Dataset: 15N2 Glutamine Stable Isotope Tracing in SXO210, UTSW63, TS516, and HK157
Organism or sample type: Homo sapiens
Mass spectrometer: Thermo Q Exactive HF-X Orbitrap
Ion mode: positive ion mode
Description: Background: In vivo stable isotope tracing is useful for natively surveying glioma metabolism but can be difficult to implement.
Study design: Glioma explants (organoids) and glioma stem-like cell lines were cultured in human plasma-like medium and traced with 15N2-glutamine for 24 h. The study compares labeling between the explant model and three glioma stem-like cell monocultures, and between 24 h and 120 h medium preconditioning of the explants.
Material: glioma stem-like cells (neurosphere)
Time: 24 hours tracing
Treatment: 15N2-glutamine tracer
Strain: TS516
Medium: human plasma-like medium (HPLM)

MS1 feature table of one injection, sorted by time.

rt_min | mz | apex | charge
8.73 | 169.058 | 2.4e4 | -
8.75 | 136.061 | 2.9e5 | -
8.75 | 276.118 | 2.3e5 | -
8.75 | 244.078 | 2.3e5 | -
8.75 | 458.073 | 2.1e5 | -
8.75 | 383.114 | 2.0e5 | -
8.75 | 248.034 | 1.8e5 | -
8.75 | 277.024 | 9.0e4 | -
8.75 | 130.159 | 8.3e4 | -
8.75 | 122.056 | 8.0e4 | -
8.75 | 100.112 | 5.8e4 | -
8.75 | 348.043 | 5.7e4 | -
8.75 | 112.895 | 5.7e4 | -
8.75 | 406.984 | 5.5e4 | -
8.75 | 405.198 | 5.5e4 | -
8.75 | 72.081 | 4.6e4 | -
8.75 | 195.122 | 4.6e4 | -
8.75 | 331.068 | 4.0e4 | -
8.75 | 197.053 | 3.7e4 | -
8.75 | 122.074 | 2.9e4 | -
8.77 | 209.058 | 2.9e5 | -
8.77 | 166.107 | 2.9e5 | -
8.77 | 480.055 | 2.4e5 | 1
8.77 | 171.112 | 2.3e5 | -
8.77 | 232.060 | 1.5e5 | -
8.77 | 227.063 | 1.3e5 | -
8.77 | 79.989 | 1.2e5 | -
8.77 | 247.014 | 1.2e5 | -
8.77 | 290.083 | 1.0e5 | -
8.77 | 306.057 | 9.9e4 | -
8.77 | 199.180 | 9.1e4 | -
8.77 | 268.102 | 9.1e4 | -
8.77 | 541.081 | 8.6e4 | -
8.77 | 407.074 | 8.6e4 | -
8.77 | 231.040 | 8.4e4 | -
8.77 | 519.099 | 7.2e4 | -
8.77 | 391.100 | 7.0e4 | -
8.77 | 329.007 | 6.7e4 | -
8.77 | 198.096 | 5.7e4 | -
8.77 | 258.108 | 5.1e4 | -
8.77 | 383.964 | 4.7e4 | -
8.77 | 310.200 | 4.7e4 | -
8.77 | 158.081 | 3.9e4 | -
8.77 | 255.037 | 3.7e4 | -
8.77 | 320.063 | 3.6e4 | -
8.77 | 341.016 | 2.7e4 | -
8.77 | 539.991 | 2.7e4 | -
8.79 | 269.017 | 3.8e5 | -
8.79 | 376.992 | 3.8e5 | 1
8.79 | 361.018 | 2.5e5 | -
8.79 | 253.043 | 1.9e5 | -
8.79 | 194.102 | 1.7e5 | -
8.79 | 655.083 | 1.2e5 | -
8.79 | 344.981 | 9.5e4 | -
8.79 | 496.029 | 8.6e4 | -
8.79 | 320.088 | 8.2e4 | -
8.79 | 347.049 | 7.9e4 | -
8.79 | 191.066 | 7.2e4 | -
8.79 | 243.037 | 7.2e4 | -
8.79 | 204.134 | 6.9e4 | -
8.79 | 677.063 | 6.2e4 | -
8.79 | 129.065 | 5.2e4 | -
8.79 | 322.999 | 5.1e4 | -
8.79 | 421.171 | 4.8e4 | -
8.79 | 226.179 | 4.8e4 | -
8.79 | 275.170 | 4.4e4 | -
8.79 | 492.239 | 4.2e4 | -
8.79 | 647.090 | 4.2e4 | -
8.79 | 289.078 | 4.2e4 | -
8.79 | 633.102 | 3.9e4 | -
8.79 | 156.113 | 3.3e4 | -
8.79 | 193.133 | 3.3e4 | -
8.79 | 84.911 | 3.0e4 | -
8.81 | 141.113 | 2.9e5 | -
8.81 | 176.091 | 1.2e5 | -
8.81 | 224.839 | 1.0e5 | -
8.81 | 536.065 | 9.1e4 | -
8.81 | 229.021 | 7.3e4 | -
8.81 | 492.102 | 5.6e4 | -
8.81 | 398.993 | 5.1e4 | -
8.81 | 130.061 | 5.0e4 | -
8.81 | 465.142 | 4.8e4 | -
8.81 | 380.063 | 4.6e4 | -
8.81 | 239.063 | 4.5e4 | -
8.81 | 277.060 | 4.0e4 | -
8.81 | 290.268 | 3.8e4 | -
8.81 | 187.071 | 3.3e4 | -
8.81 | 616.974 | 3.3e4 | -
8.81 | 558.033 | 2.6e4 | -
8.81 | 150.026 | 2.4e4 | -
8.83 | 251.966 | 2.0e5 | -
8.83 | 257.974 | 1.5e5 | -
8.83 | 242.000 | 1.4e5 | -
8.83 | 118.122 | 1.3e5 | -
8.83 | 514.084 | 1.2e5 | -
8.83 | 433.021 | 1.2e5 | -
8.83 | 417.047 | 1.1e5 | -
8.83 | 560.077 | 8.3e4 | -
8.83 | 685.052 | 7.4e4 | -
8.83 | 132.101 | 7.2e4 | -
8.83 | 558.047 | 7.0e4 | -
8.83 | 574.021 | 6.7e4 | -
8.83 | 232.140 | 6.2e4 | -
8.83 | 184.063 | 5.4e4 | -
8.83 | 552.039 | 5.4e4 | -
8.83 | 199.107 | 5.3e4 | -
8.83 | 334.081 | 5.3e4 | -
8.83 | 301.078 | 3.7e4 | -
8.83 | 528.073 | 3.4e4 | -
8.83 | 550.124 | 3.0e4 | -
8.83 | 403.178 | 2.7e4 | -
8.85 | 134.044 | 3.3e5 | -
8.85 | 136.061 | 2.1e5 | -
8.85 | 539.121 | 1.7e5 | -
8.85 | 276.154 | 1.6e5 | -
8.85 | 158.044 | 1.5e5 | -
8.85 | 304.160 | 1.4e5 | -
8.85 | 663.070 | 7.5e4 | -
8.85 | 641.089 | 7.1e4 | -
8.85 | 273.948 | 7.1e4 | -
8.85 | 285.105 | 6.3e4 | -
8.85 | 671.057 | 6.1e4 | -
8.85 | 506.091 | 4.9e4 | -
8.85 | 679.043 | 4.9e4 | -
8.85 | 297.081 | 2.9e4 | -
8.87 | 362.997 | 2.7e5 | -
8.87 | 384.979 | 2.5e5 | -
8.87 | 262.138 | 1.1e5 | -
8.87 | 212.042 | 1.1e5 | -
8.87 | 223.078 | 9.7e4 | -
8.87 | 224.840 | 9.2e4 | -
8.87 | 98.984 | 7.9e4 | -
8.87 | 425.000 | 7.2e4 | -
8.87 | 561.103 | 6.5e4 | -
8.87 | 693.039 | 5.7e4 | -
8.87 | 466.060 | 3.6e4 | -
8.87 | 84.063 | 3.4e4 | -
8.87 | 110.060 | 2.6e4 | -
8.87 | 77.580 | 2.6e4 | -
8.87 | 115.094 | 2.5e4 | -
8.89 | 369.005 | 3.1e5 | -
8.89 | 88.050 | 2.1e5 | -
8.89 | 357.054 | 1.7e5 | -
8.89 | 120.065 | 7.0e4 | -
8.89 | 262.102 | 6.3e4 | -
8.89 | 701.026 | 5.7e4 | -
8.89 | 649.075 | 5.3e4 | -
8.89 | 400.953 | 4.6e4 | -
8.89 | 224.072 | 4.2e4 | -
8.89 | 122.088 | 2.5e4 | -
8.91 | 267.037 | 2.4e5 | -
8.91 | 101.071 | 8.6e4 | -
8.91 | 289.019 | 8.6e4 | -
8.91 | 373.028 | 6.4e4 | -
8.91 | 577.076 | 3.3e4 | -
8.93 | 346.039 | 4.0e5 | 1
8.93 | 447.065 | 3.4e5 | 1
8.93 | 283.011 | 1.6e5 | -
8.93 | 189.072 | 1.2e5 | -
8.93 | 304.993 | 7.2e4 | -
8.93 | 469.047 | 6.5e4 | -
8.93 | 830.151 | 6.4e4 | -
8.93 | 406.961 | 4.8e4 | -
8.93 | 763.113 | 4.1e4 | -
8.93 | 513.012 | 4.0e4 | -
8.93 | 73.076 | 2.9e4 | -
8.95 | 213.047 | 2.0e5 | -
8.95 | 390.987 | 7.3e4 | -
8.95 | 383.995 | 6.9e4 | -
8.95 | 768.120 | 6.7e4 | -
8.95 | 223.136 | 5.8e4 | -
8.95 | 615.152 | 4.4e4 | -
8.95 | 314.146 | 3.8e4 | -
8.95 | 330.058 | 3.6e4 | -
8.95 | 759.010 | 3.3e4 | -
8.95 | 485.021 | 3.2e4 | -
8.95 | 274.273 | 2.5e4 | -
8.97 | 293.096 | 3.8e5 | -
8.97 | 652.049 | 3.5e5 | 1
8.97 | 210.079 | 2.0e5 | -
8.97 | 378.988 | 1.7e5 | -
8.97 | 96.044 | 1.6e5 | -
8.97 | 392.965 | 1.3e5 | -
8.97 | 380.987 | 1.3e5 | -
8.97 | 405.007 | 1.3e5 | -
8.97 | 126.054 | 1.0e5 | -
8.97 | 398.973 | 9.1e4 | -
8.97 | 394.962 | 8.4e4 | -
8.97 | 122.106 | 8.0e4 | -
8.97 | 168.065 | 6.9e4 | -
8.97 | 260.087 | 6.0e4 | -
8.97 | 396.961 | 6.0e4 | -
8.97 | 252.048 | 5.4e4 | -
8.97 | 293.133 | 5.2e4 | -
8.97 | 400.970 | 5.1e4 | -
8.97 | 705.978 | 4.9e4 | -
8.97 | 416.944 | 4.8e4 | -
8.97 | 683.997 | 4.7e4 | -
8.97 | 315.183 | 4.5e4 | -
8.97 | 418.943 | 3.9e4 | -
